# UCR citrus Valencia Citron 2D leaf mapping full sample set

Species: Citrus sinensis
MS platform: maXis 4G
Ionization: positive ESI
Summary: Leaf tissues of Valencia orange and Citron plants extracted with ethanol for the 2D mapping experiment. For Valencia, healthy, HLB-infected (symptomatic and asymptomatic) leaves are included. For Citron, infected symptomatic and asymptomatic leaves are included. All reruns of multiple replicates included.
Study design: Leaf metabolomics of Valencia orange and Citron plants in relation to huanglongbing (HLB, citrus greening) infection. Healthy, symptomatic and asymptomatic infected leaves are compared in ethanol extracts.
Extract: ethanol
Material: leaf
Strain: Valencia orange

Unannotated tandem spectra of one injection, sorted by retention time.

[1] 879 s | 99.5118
77.999 9
79.000 40
79.996 8
83.998 21
88.004 97
89.003 39
91.989 6
92.949 11
94.942 5
97.009 100
98.006 46

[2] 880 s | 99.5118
78.998 30
79.995 5
80.995 9
83.998 8
88.004 100
89.000 7
91.002 12
91.971 8
93.002 6
97.010 82
97.914 3
98.004 23

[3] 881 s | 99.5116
77.999 7
78.998 43
87.004 44
88.003 76
89.000 13
90.948 5
90.988 7
93.000 5
96.007 17
96.102 3
97.009 100
98.008 34

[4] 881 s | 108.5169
77.999 12
80.932 10
87.004 100
88.008 8
90.940 8
97.009 12
97.934 7
98.017 20
98.937 6
99.010 11
99.904 5
99.945 17
106.034 18

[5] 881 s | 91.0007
77.999 4
78.998 17
79.997 9
81.982 6
82.013 4
82.072 4
83.993 7
88.004 100
89.001 10
91.002 4

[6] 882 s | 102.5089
79.017 100
81.996 18
83.000 7
84.960 4
86.004 6
87.959 3
88.022 88
90.999 46
91.999 17
92.951 4
93.002 4
97.028 35
98.995 5
100.005 4
100.032 8
100.938 4
101.007 13

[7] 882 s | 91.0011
78.998 35
79.022 9
79.997 11
81.996 7
83.996 14
87.003 9
88.003 100
88.024 16
89.006 16
91.000 6

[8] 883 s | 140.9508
88.931 2
90.952 2
97.977 2
98.899 12
98.973 10
99.058 5
99.946 2
100.948 3
112.952 5
113.963 8
114.931 4
115.931 2
116.985 8
118.938 4
122.941 3
126.042 9
126.939 4
126.974 4
127.947 3
128.944 5
131.974 3
134.996 3
140.951 100

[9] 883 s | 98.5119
77.000 5
77.999 30
83.994 9
86.007 11
87.004 100
88.004 6
88.105 3
89.960 5
90.949 7
95.011 12
96.008 35
97.006 30

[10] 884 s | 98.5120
77.998 19
79.021 4
81.957 3
82.992 6
86.005 11
87.004 100
88.003 8
90.949 4
96.010 38
96.972 4
97.010 5

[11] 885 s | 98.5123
77.998 14
82.994 14
83.996 8
86.003 4
87.004 100
88.067 7
88.999 3
89.960 5
90.946 4
96.010 54
97.008 27

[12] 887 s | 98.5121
77.999 35
78.999 9
79.065 8
86.001 5
86.980 5
87.004 100
88.005 9
90.948 9
96.009 38
97.009 6

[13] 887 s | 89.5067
77.999 22
82.996 4
86.006 9
87.004 100
88.005 4

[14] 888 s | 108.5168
77.002 4
78.000 35
82.996 11
85.007 3
86.008 7
87.004 100
88.022 7
96.008 17
98.016 6
98.956 3
99.947 9
100.942 3
103.021 5
105.017 3

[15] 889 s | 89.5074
77.999 29
82.998 5
86.006 5
87.004 100
88.004 4

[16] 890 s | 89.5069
77.999 13
82.995 4
86.010 3
87.004 100
88.005 4

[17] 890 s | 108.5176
77.004 4
77.999 18
82.997 4
86.007 19
87.004 100
88.023 4
95.020 4
96.009 29
97.029 27
98.014 5
99.015 4
99.950 12

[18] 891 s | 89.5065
77.999 25
82.996 8
86.006 3
87.004 100

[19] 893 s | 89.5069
77.998 24
82.995 6
86.007 6
87.004 100

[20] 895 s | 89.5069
77.998 20
82.996 5
86.006 6
87.004 100

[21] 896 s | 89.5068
77.999 13
82.996 6
86.005 4
87.004 100
88.003 3

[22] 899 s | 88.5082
75.931 4
77.999 85
78.997 5
81.934 3
82.000 11
86.009 6
87.004 100

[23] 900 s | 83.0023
78.000 100
79.017 17

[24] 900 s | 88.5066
77.996 7
81.938 6
87.005 100

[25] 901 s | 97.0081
77.001 20
78.001 52
81.937 8
82.999 14
87.004 100
88.000 7
